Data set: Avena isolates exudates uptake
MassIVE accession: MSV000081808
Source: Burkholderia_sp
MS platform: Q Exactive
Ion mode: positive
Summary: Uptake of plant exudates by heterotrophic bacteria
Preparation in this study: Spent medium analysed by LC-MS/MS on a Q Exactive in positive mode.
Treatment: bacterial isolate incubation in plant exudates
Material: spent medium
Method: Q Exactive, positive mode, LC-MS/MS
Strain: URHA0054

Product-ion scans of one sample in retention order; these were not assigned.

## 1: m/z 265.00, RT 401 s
116.0711 5
196.9669 4
223.9774 32
241.9880 100
256.0038 29
265.0040 80

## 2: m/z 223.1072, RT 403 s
111.8458 4
120.0447 24
124.8812 3
178.0326 17
192.0671 5
205.0978 100
206.1002 4
223.1082 86

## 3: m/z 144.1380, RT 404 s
55.0553 16
62.0611 100
70.0662 3
83.0864 19
85.0657 2
121.9667 3
144.1387 8

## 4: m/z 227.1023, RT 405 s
60.0454 7
60.0806 3
70.0661 65
84.0452 7
114.9620 5
117.9632 3
167.0319 3
181.0976 42
209.0925 100
227.1045 11

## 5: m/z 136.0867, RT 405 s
69.0457 6
82.0534 6
95.0612 100
109.0768 5
119.0609 4
136.0871 35

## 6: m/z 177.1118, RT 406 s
57.0346 8
57.0710 100
58.0744 3
85.0657 81
88.0223 11
98.9849 3
103.0761 12
130.1232 3
149.0235 11
159.1018 20

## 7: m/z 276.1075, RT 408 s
84.0453 2
98.0610 5
126.0556 20
138.0554 100
139.0586 4
144.0659 19
168.0660 26
186.0766 25
276.1093 6

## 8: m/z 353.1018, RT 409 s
55.0188 7
57.0711 8
73.0017 6
85.0660 6
87.0450 71
103.0762 11
155.1067 10
159.1019 33
177.1125 13
213.0543 6
265.0872 15
279.0665 100
279.0945 12
293.0806 11
306.8819 8
307.0967 12
309.1164 8
320.0667 10
321.0755 36
335.0926 35
353.1037 83

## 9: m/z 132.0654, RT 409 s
58.0662 5
60.0455 100
61.0406 4
68.0505 6
72.0454 7
73.0294 15
84.0453 4
85.0294 5
86.0608 6
86.0973 9
114.0557 10
132.0661 33

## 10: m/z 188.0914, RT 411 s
84.0453 64
88.0224 21
96.0814 5
114.0555 17
124.0761 8
128.0711 7
142.0866 14
170.0816 100
171.0852 6
188.0925 13

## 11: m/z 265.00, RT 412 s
223.9776 35
241.9879 100
256.0036 28
265.0040 76

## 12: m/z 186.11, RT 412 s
70.0661 3
88.0224 26
126.0551 6
128.0710 100
138.0551 23
140.1071 2
144.0659 10
168.0654 3
186.1112 14

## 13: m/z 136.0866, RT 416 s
69.0458 3
81.0707 2
82.0534 4
91.0547 2
95.0611 100
119.0609 3
136.0871 38

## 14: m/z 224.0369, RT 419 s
69.0708 57
119.1614 6
120.0451 73
120.0812 37
120.9964 7
178.0326 56
205.0980 26
212.8503 7
224.0375 100

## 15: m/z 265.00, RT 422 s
196.9651 3
223.9773 33
241.9880 100
256.0032 34

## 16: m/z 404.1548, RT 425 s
53.9208 3
76.0573 3
91.0549 62
92.0587 3
137.0601 16
141.0190 6
193.0865 100
211.0968 56

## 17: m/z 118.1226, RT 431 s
58.0662 5
59.0740 3
72.0817 16
74.0974 5
91.0549 1
100.1128 35
101.0604 1
101.1160 1
118.1232 100

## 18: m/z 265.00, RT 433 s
72.0586 2
87.9145 3
91.8809 2
135.0871 3
144.0110 2
223.9772 36
241.9876 100
253.8796 2
256.0029 25
265.0036 85

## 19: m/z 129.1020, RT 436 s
57.0707 1
58.0660 1
69.0707 1
70.0661 14
71.0500 4
71.0613 1
83.0611 1
84.0818 12
85.0324 1
85.0848 2
86.0608 4
88.0764 6
97.0768 2
98.0719 9
111.0923 11
112.0763 6
129.1026 100

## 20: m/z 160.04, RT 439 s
58.0661 8
116.0476 100
117.0511 4
118.9679 6
160.0373 21

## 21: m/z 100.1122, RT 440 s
55.0553 42
59.0614 9
83.0863 100
84.0897 5
100.1127 26

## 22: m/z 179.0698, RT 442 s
57.0345 15
79.0551 7
105.0341 100
106.0375 4
123.0445 27
179.0710 35

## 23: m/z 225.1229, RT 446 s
60.0454 27
69.0708 4
122.0464 3
140.9597 4
188.1451 3
207.1130 39
225.1237 100

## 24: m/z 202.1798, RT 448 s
62.0611 12
85.0657 2
102.0921 32
123.1172 2
146.1183 2
202.1807 100

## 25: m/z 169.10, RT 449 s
109.0768 35
151.0872 100
152.0909 5
169.0977 52

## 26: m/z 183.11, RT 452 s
101.9505 4
123.0921 27
160.0455 3
165.1026 71
166.1058 3
183.1134 100

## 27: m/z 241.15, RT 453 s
60.0454 78
112.0374 100
153.0524 61
212.8496 11
224.0901 48

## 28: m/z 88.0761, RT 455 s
70.0661 30
72.0454 5
72.0817 19
72.9992 1
88.0765 100

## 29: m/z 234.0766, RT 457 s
71.9799 6
78.0748 7
88.0227 7
100.9773 7
102.9187 7
112.0739 35
126.0355 8
144.9936 100
234.0773 62

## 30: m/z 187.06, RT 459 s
70.0661 1
83.0865 7
88.0224 46
104.9927 2
114.9916 1
142.0690 1
187.0583 100

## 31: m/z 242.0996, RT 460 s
112.0372 7
130.9390 5
133.0554 3
153.0527 14
158.0434 4
183.0844 3
226.2612 4
242.1005 100

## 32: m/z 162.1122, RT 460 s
58.0662 11
59.0500 1
59.0740 6
62.0611 13
72.0455 1
88.0762 1
102.0921 10
105.0340 4
120.0660 2
142.0447 1
162.1130 100

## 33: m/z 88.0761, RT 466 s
70.0661 32
72.0454 4
72.0818 14
72.9990 1
88.0765 100

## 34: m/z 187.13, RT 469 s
83.0865 11
88.0224 100
104.9931 12
105.0491 3
126.0374 4
142.0693 3
144.1379 3
187.1266 61

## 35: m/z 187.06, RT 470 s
83.0865 5
88.0224 30
104.9931 3
126.0378 2
144.1387 4
187.0583 100

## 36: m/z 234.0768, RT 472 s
50.0420 5
69.9674 6
112.0741 28
144.9934 100
234.0774 64

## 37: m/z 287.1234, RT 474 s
137.0717 7
227.1030 4
269.1153 15
275.7268 4
277.0396 4
287.1245 100

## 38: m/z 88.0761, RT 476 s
70.0661 30
72.0453 4
72.0817 12
88.0765 100

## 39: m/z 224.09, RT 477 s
107.0492 6
120.0450 8
138.0552 6
161.0600 44
206.0819 31
224.0924 100

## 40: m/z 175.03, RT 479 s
87.0448 5
98.9849 7
128.1010 10
129.0220 19
129.1051 100
130.0658 11
146.0606 13
148.0761 10
157.0168 47
175.0273 58
